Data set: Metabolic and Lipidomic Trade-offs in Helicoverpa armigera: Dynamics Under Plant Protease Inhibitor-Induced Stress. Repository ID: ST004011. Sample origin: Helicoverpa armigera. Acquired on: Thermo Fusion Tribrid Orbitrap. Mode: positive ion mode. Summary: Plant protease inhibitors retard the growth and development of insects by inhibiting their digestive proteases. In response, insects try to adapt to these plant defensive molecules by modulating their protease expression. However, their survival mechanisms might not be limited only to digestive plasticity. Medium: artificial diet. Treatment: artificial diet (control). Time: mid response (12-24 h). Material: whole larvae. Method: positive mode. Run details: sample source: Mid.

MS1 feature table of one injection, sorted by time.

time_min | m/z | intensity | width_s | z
17.31 | 876.7406 | 4.1e4 | 99 | -
17.34 | 1074.0244 | 7.4e4 | 26 | 1
17.34 | 1012.7145 | 4.1e4 | 77 | -
17.38 | 752.7905 | 7.9e4 | 88 | -
17.41 | 684.8028 | 8.1e4 | 101 | -
17.41 | 708.4949 | 7.3e4 | 82 | 1
17.41 | 1048.0087 | 6.0e4 | 16 | 1
17.44 | 1073.0191 | 9.2e4 | 36 | -
17.44 | 1082.6991 | 4.4e4 | 60 | -
17.47 | 352.8973 | 1.9e5 | 105 | -
17.47 | 818.7811 | 1.2e5 | 85 | -
17.47 | 808.7533 | 4.2e4 | 88 | -
17.50 | 750.7935 | 1.3e5 | 97 | -
17.50 | 546.8310 | 1.2e5 | 95 | -
17.53 | 682.8060 | 1.3e5 | 97 | -
17.53 | 954.7561 | 1.0e5 | 77 | 1
17.53 | 1090.7308 | 7.5e4 | 68 | -
17.53 | 820.7780 | 7.3e4 | 90 | -
17.53 | 480.8404 | 6.8e4 | 104 | -
17.53 | 1158.7183 | 6.2e4 | 72 | 1
17.56 | 1022.7434 | 9.1e4 | 70 | 1
17.56 | 515.8912 | 4.6e4 | 101 | -
17.59 | 886.7676 | 1.1e5 | 83 | 1
17.59 | 555.8554 | 1.0e5 | 33 | -
17.59 | 1113.0522 | 6.1e4 | 11 | 1
17.59 | 587.5488 | 5.3e4 | 66 | 1
17.59 | 1087.0371 | 5.0e4 | 15 | 1
17.59 | 892.7812 | 4.7e4 | 26 | -
17.62 | 485.2897 | 1.5e5 | 7 | -
17.62 | 502.3162 | 1.0e5 | 7 | -
17.65 | 599.3799 | 1.5e5 | 21 | 2
17.65 | 621.3931 | 1.2e5 | 22 | 2
17.65 | 643.4063 | 9.3e4 | 19 | 2
17.65 | 726.8290 | 6.3e4 | 28 | -
17.65 | 1160.7158 | 4.9e4 | 57 | -
17.65 | 534.3435 | 4.2e4 | 28 | -
17.68 | 577.3668 | 1.8e5 | 32 | 2
17.68 | 665.4195 | 5.8e4 | 19 | 2
17.68 | 1092.7283 | 5.3e4 | 55 | -
17.68 | 960.7692 | 4.2e4 | 28 | -
17.71 | 794.8165 | 7.6e4 | 28 | -
17.71 | 761.8237 | 6.8e4 | 32 | -
17.71 | 999.7776 | 4.4e4 | 19 | -
17.74 | 366.1085 | 7.3e4 | 26 | -
